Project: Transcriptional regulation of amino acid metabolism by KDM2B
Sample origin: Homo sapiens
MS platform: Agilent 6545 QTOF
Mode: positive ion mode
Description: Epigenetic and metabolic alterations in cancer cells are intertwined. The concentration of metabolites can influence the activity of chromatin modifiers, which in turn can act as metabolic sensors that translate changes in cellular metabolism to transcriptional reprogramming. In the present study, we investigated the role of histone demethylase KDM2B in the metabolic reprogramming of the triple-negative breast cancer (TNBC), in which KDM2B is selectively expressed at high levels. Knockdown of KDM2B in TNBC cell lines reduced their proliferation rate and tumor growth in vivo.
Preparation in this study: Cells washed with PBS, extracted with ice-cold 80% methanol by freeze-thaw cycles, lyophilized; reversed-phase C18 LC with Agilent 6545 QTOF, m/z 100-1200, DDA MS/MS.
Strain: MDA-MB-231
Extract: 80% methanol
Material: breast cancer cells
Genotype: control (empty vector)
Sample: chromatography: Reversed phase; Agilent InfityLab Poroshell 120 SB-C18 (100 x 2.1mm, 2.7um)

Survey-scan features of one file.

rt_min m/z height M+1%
10.53 394.2071 2.7e5 21
10.55 448.2891 4.9e5 43
10.55 227.1748 3.3e5 -
10.56 933.8026 2.1e5 133
10.56 271.1534 1.6e5 -
10.58 203.1208 2.6e5 -
10.58 217.1364 1.6e5 -
10.59 334.2219 1.6e5 -
10.61 445.2873 2.1e5 44
10.62 260.1853 3.4e5 12
10.62 227.1270 3.0e5 -
10.63 575.8096 3.2e5 52
10.63 330.2264 2.0e5 -
10.63 139.0752 1.9e5 -
10.65 304.2110 2.9e5 -
10.66 689.3516 5.1e5 55
10.66 689.6007 4.4e5 -
10.66 689.0996 3.2e5 34
10.66 918.4657 2.0e5 144
10.67 242.1748 6.3e5 -
10.67 287.2319 3.7e5 -
10.68 177.1482 2.8e5 -
10.69 682.3292 3.3e5 70
10.69 632.3435 2.0e5 48
10.69 248.1850 1.7e5 -
10.71 666.8795 9.9e5 70
10.71 290.1417 2.9e5 -
10.71 842.4534 1.6e5 108
10.71 201.1481 1.6e5 -
10.73 494.2222 2.0e5 36
10.77 456.1256 1.3e6 20
10.77 261.2165 1.0e6 -
10.77 198.1482 1.0e6 -
10.77 690.8823 7.8e5 7
10.77 690.6323 4.3e5 111
10.77 160.0053 3.7e5 -
10.77 183.1488 3.5e5 14
10.77 230.1744 3.0e5 -
10.77 691.3839 2.8e5 -
10.77 920.5087 2.7e5 145
10.77 139.1114 1.8e5 -
10.77 467.3010 1.8e5 -
10.77 353.0467 1.6e5 20
10.79 737.8805 5.5e5 88
10.79 277.1274 2.3e5 -
10.79 294.1543 1.6e5 -
10.80 340.2586 4.9e5 34
10.80 322.1857 4.5e5 -
10.80 334.1857 2.4e5 18
10.80 679.5105 2.2e5 36
10.81 350.2169 4.7e5 18
10.81 548.7691 1.9e5 57
10.85 819.4814 1.6e5 97
10.86 480.7437 3.4e5 47
10.86 778.4438 2.0e5 80
10.87 472.2308 1.3e6 47
10.87 879.0346 2.4e5 -
10.87 246.1693 1.8e5 -
10.87 879.2375 1.6e5 -
10.87 878.6355 1.6e5 -
10.88 878.8363 2.9e5 -
10.88 111.0805 1.9e5 -
10.91 213.1956 1.2e6 -
10.91 864.4864 2.8e5 101
10.91 167.1428 2.1e5 -
10.91 316.2109 1.9e5 -
10.92 200.1641 3.0e5 -
10.92 147.1378 1.8e5 -
10.93 679.4354 1.3e6 40
10.93 297.0902 6.3e5 14
10.93 340.2215 4.7e5 32
10.93 501.1831 1.9e5 30
10.94 335.1046 1.4e6 19
10.94 160.0424 1.3e6 -
10.94 478.1079 1.1e6 22
10.94 380.1630 9.0e5 19
10.94 823.4340 5.3e5 50
10.94 352.1315 3.2e5 21
10.94 412.2210 2.5e5 61
10.94 510.0439 2.1e5 31
10.94 163.1324 2.1e5 -
10.94 779.9893 1.9e5 -
10.94 528.1794 1.9e5 30
10.94 489.3142 1.7e5 -
10.94 974.7376 1.7e5 -
10.95 780.1910 2.2e5 -
10.95 974.4850 1.8e5 84
10.97 404.2633 2.1e5 -
10.98 264.1044 1.0e6 13
10.98 425.1363 2.1e5 -
11.00 183.1488 2.4e5 -
11.01 364.2325 1.6e5 -
11.03 117.0910 1.1e6 -
11.03 342.2631 1.6e5 -
11.05 299.2325 2.0e5 -
11.05 112.1122 1.6e5 -
11.06 220.1536 3.3e5 -
11.06 231.1585 2.0e5 -
11.07 730.0778 2.1e5 114
11.09 663.8596 1.6e6 6
11.09 663.6083 1.0e6 108
11.09 884.4766 9.7e5 171
11.09 664.3594 5.9e5 -
11.09 185.1533 5.1e5 -
11.09 167.1429 3.2e5 15
11.09 233.1167 2.4e5 -
11.09 230.2106 2.2e5 -
11.09 425.1361 1.7e5 -
11.10 202.1795 6.5e5 -
11.13 243.1583 2.9e5 -
11.13 229.1426 2.9e5 -
11.14 274.2004 5.1e5 11
11.14 235.1685 1.6e5 -
11.16 227.2114 1.9e5 -
11.18 867.9224 2.2e5 -
11.19 255.1700 5.9e5 14
11.19 169.0857 2.3e5 -
11.19 292.1749 2.0e5 -
11.19 867.6703 1.6e5 61
11.20 204.1225 8.8e5 -
11.20 113.0597 7.3e5 -
11.20 766.6977 2.2e5 -
11.21 179.1064 1.1e6 -
11.21 196.1327 4.1e5 -
11.23 203.1273 3.7e5 -
11.23 114.0914 2.8e5 -
11.23 416.2650 2.0e5 20
11.24 220.1535 1.1e6 10
11.24 231.1586 8.1e5 -
11.24 260.1846 5.0e5 -
11.24 105.0718 3.7e5 -
11.24 217.1430 3.5e5 -
11.24 463.2061 2.7e5 26
11.25 137.0957 2.2e5 -
11.26 276.2162 1.8e5 -
11.27 295.0956 1.8e5 -
11.27 183.1012 1.7e5 -
11.29 157.1220 2.2e5 -
11.30 699.8832 9.6e5 78
11.32 766.7762 2.4e5 -
11.32 365.2535 2.0e5 -
11.32 144.0653 1.8e5 -
11.33 167.0224 2.7e5 -
11.33 337.2221 1.9e5 -
11.34 1020.0427 5.0e5 18
11.34 183.1488 4.8e5 12
11.34 1019.7887 3.3e5 124
11.34 816.0343 3.1e5 21
11.34 816.4353 3.1e5 -
11.34 304.2112 2.6e5 -
11.34 255.1584 2.3e5 -
11.34 816.6357 1.8e5 -
11.36 276.1802 5.1e5 12
11.36 816.2362 3.8e5 -
11.36 1020.5448 2.5e5 -
11.36 1019.5408 2.1e5 -
11.36 744.7700 1.7e5 -
11.37 819.0461 2.5e5 -
11.37 744.6811 2.4e5 -
11.37 744.8598 1.6e5 -
11.38 367.1311 1.5e6 19
11.38 290.1955 1.9e5 -
11.38 873.6703 1.6e5 -
11.39 351.2122 2.9e5 29
11.39 362.7505 1.9e5 29
11.40 235.1435 3.9e5 -
11.40 659.8237 2.0e5 -
11.42 243.2058 7.2e5 -
11.42 959.6738 4.9e5 -
11.42 959.8781 4.2e5 -
11.42 959.4764 3.1e5 54
11.42 960.0755 2.8e5 -
11.42 390.2473 1.8e5 -
11.43 714.8093 3.2e5 -
11.43 169.1220 3.1e5 -
11.43 960.2800 2.4e5 -
11.43 952.4088 2.1e5 -
11.43 714.9753 2.0e5 -
11.43 952.5179 1.9e5 -
11.44 105.0912 1.4e6 6
11.44 119.1065 4.5e5 -
11.44 779.7002 3.7e5 -
11.44 779.8836 1.8e5 -
11.44 207.1371 1.7e5 -
11.45 206.2108 7.6e5 -
11.45 183.1350 7.6e5 10
11.45 857.2671 2.4e5 66
11.45 939.6273 1.6e5 146
11.46 645.3713 9.2e5 79
11.46 769.3304 5.7e5 -
11.46 846.0643 5.4e5 -
11.46 705.3045 5.2e5 -
11.46 569.9823 4.3e5 119
11.46 163.1115 4.0e5 12
11.46 714.6426 3.5e5 -
11.46 857.5709 3.0e5 -
11.46 769.5130 2.7e5 -
11.46 939.7376 2.1e5 116
11.46 268.2015 2.0e5 -
11.46 650.9744 2.0e5 -
11.46 237.1477 1.9e5 -
11.46 952.8557 1.8e5 -
11.47 213.1955 1.2e6 -
11.47 705.4729 3.1e5 -
11.47 259.1467 2.7e5 -
11.47 231.1155 1.9e5 -
11.47 460.2919 1.7e5 26
11.49 728.6153 3.0e5 -
11.49 910.2687 2.9e5 76
11.49 114.0550 2.6e5 -
11.49 728.2147 1.6e5 47
11.50 769.1485 7.4e5 -
11.50 910.5187 3.0e5 -
11.50 728.4152 2.9e5 -
11.50 846.3663 2.2e5 -
11.50 728.8162 2.0e5 -
11.50 787.7319 1.7e5 -
11.51 940.2933 1.7e5 -
11.53 383.1808 4.0e5 18
11.53 428.2383 2.6e5 24
11.53 400.2069 2.6e5 20
11.55 155.1062 1.1e6 9
11.55 288.2165 1.9e5 -
11.55 842.4414 1.8e5 -
11.55 221.1165 1.7e5 -
11.56 165.0905 2.9e5 -
11.56 842.6441 1.8e5 -
11.62 183.1488 5.8e5 11
11.62 231.1586 4.0e5 -
11.62 294.2416 2.2e5 -
11.62 311.1483 1.8e5 -
11.63 276.2162 2.1e5 -
11.64 114.0914 2.8e5 -
11.66 111.0441 3.1e5 -
11.66 185.1169 2.6e5 -
11.66 222.0910 2.2e5 -
11.71 217.1432 5.1e5 -
11.71 203.1270 3.7e5 -
11.71 248.1850 1.8e5 -
11.72 788.1971 5.0e5 61
11.72 787.9480 3.6e5 112
11.72 1020.7316 2.3e5 -
11.72 630.9603 2.2e5 -
11.72 220.1536 2.2e5 -
11.72 1020.9324 1.9e5 -
11.72 630.7590 1.6e5 -
11.73 186.0910 3.5e5 -
11.73 408.2592 1.7e5 -
11.73 380.2266 1.6e5 23
11.75 691.3775 6.1e5 118
11.75 1036.5637 3.5e5 110
11.75 1020.5305 1.7e5 51
11.76 197.1644 4.7e5 -
11.76 177.0906 2.3e5 -
11.77 211.0958 3.3e5 -
11.77 111.1168 2.1e5 -
11.78 185.1533 1.7e5 -
11.79 375.2427 4.0e5 41
11.79 162.9883 1.7e5 -
11.80 316.2474 2.3e5 22
11.80 271.1895 1.9e5 -
11.82 144.1379 3.9e5 -
11.82 599.5475 2.9e5 42
11.82 288.2165 2.6e5 -
11.82 217.0653 1.7e5 -
11.83 266.1957 3.1e5 -
11.83 234.1694 2.0e5 -
11.84 143.1065 3.0e5 -
11.84 97.1014 2.8e5 -
11.84 294.2272 1.7e5 -
11.84 249.1688 1.6e5 -
11.86 118.0862 6.9e5 -
11.86 181.0379 5.2e5 -
11.86 127.0389 2.2e5 -
11.89 422.2372 1.7e5 -
11.89 259.1895 1.6e5 -
11.90 244.1901 1.0e6 13
11.90 184.1693 4.0e5 -
11.90 252.1563 2.5e5 -
11.90 226.1796 2.2e5 -
11.90 317.2427 1.9e5 -
11.91 229.1427 3.0e5 -
11.92 241.2268 2.4e5 17
11.93 391.2695 9.1e5 21
11.93 374.2433 6.6e5 26
11.93 201.1481 3.8e5 -
11.93 185.1169 2.1e5 -
11.93 178.1222 1.6e5 -
11.93 204.1591 1.6e5 -
11.95 589.7759 7.8e5 58
11.95 163.0751 3.6e5 9
11.95 215.1637 2.3e5 -
11.95 169.1221 2.2e5 -
11.95 598.2895 1.7e5 74
11.97 260.1850 2.9e5 -
11.97 837.5294 1.9e5 39
11.99 125.9861 3.9e5 -
11.99 340.2227 3.7e5 -
11.99 157.1333 2.2e5 -
12.00 331.2042 3.7e5 -
12.00 522.2546 2.4e5 27
12.02 179.0633 9.1e5 -
12.02 213.1955 3.2e5 -
12.02 114.0914 2.9e5 -
12.02 97.1014 2.4e5 -
12.02 231.1486 2.0e5 -
12.02 288.1947 2.0e5 -
12.04 158.0123 9.4e5 -
12.04 191.1062 4.2e5 -
12.05 107.0493 7.9e5 -
12.05 996.5337 3.2e5 -
12.05 996.3339 2.9e5 -
12.05 996.1315 2.3e5 29
12.05 996.7360 1.8e5 -
12.06 135.0801 1.0e6 -
12.06 822.8005 3.7e5 130
12.06 259.2375 2.2e5 -
12.08 214.1797 1.2e6 14
12.08 253.1065 7.2e5 14
12.08 483.2200 4.9e5 26
12.08 284.1848 3.3e5 -
12.09 239.1272 6.3e5 14
12.09 648.7861 2.0e5 -
12.09 614.5637 1.7e5 -
12.09 648.5834 1.6e5 -
12.11 716.4575 2.7e5 38
12.13 197.1644 1.1e6 11
12.13 261.1690 2.0e5 -
12.13 278.1959 1.9e5 -
12.16 223.0957 1.2e6 11
12.16 306.1904 5.5e5 14
12.16 334.2219 2.7e5 24
12.16 217.1219 2.6e5 -
12.16 276.1802 1.9e5 -
12.16 289.1635 1.8e5 -
12.17 420.3180 3.7e5 -
12.17 114.0914 2.7e5 -
12.18 139.1114 4.9e5 11
12.18 186.2212 3.1e5 -
12.19 157.1219 5.5e5 -
12.19 203.1270 3.9e5 -
12.19 251.1379 1.7e5 -
12.19 220.1535 1.6e5 -
12.23 261.2528 8.9e5 -
12.23 181.0379 5.0e5 -
12.23 198.1846 3.2e5 -
12.24 192.1377 1.1e6 12
12.24 236.2211 8.2e5 13
12.24 257.1737 5.6e5 -
12.24 243.1583 4.5e5 -
12.24 208.1903 3.1e5 -
12.25 202.2161 6.2e5 -
12.25 288.2162 4.9e5 -
12.25 274.2005 3.0e5 -
12.25 260.1847 2.2e5 -
12.26 183.1488 3.8e5 11
12.26 776.4182 1.9e5 103
12.28 229.1427 1.6e5 -
12.29 384.2950 2.6e5 19
12.29 270.2169 2.0e5 -
12.30 181.0489 1.3e6 -
12.30 163.0385 1.2e6 -
12.30 213.1955 9.8e5 -
12.30 169.0857 2.3e5 -
12.31 134.9963 3.6e5 -
12.31 436.4328 1.7e5 -
12.32 233.1168 6.6e5 -
12.32 296.1852 4.8e5 -
12.35 234.1693 1.2e6 -
12.35 262.2370 4.3e5 14
12.35 231.1586 4.1e5 -
12.35 318.2269 1.9e5 -
12.36 245.1739 9.4e5 -
12.36 217.1430 4.8e5 -
12.36 326.1591 3.3e5 -
12.36 290.1956 2.7e5 14
12.36 151.1113 1.7e5 -
12.38 169.1221 5.4e5 -
12.41 718.9048 6.4e5 93
12.41 420.1281 3.6e5 22
12.43 257.2215 3.8e5 -
12.43 114.0550 2.6e5 -
12.43 252.1306 2.4e5 -
12.44 182.9849 3.8e5 -
12.45 197.1644 9.4e5 13
12.46 492.2327 6.4e5 24
12.46 520.2648 4.9e5 31
12.48 151.1478 3.0e5 -
12.49 475.2061 1.3e6 25
12.49 533.3255 4.8e5 35
12.49 249.1480 4.1e5 15
12.49 260.2213 4.1e5 13
12.49 229.1793 3.8e5 -
12.49 215.1636 3.0e5 -
12.49 169.0856 2.2e5 -
12.52 277.2477 5.0e5 -
12.52 332.2244 3.5e5 32
12.52 184.1692 2.0e5 -
12.54 324.1905 4.9e5 -
12.54 307.1646 2.7e5 -
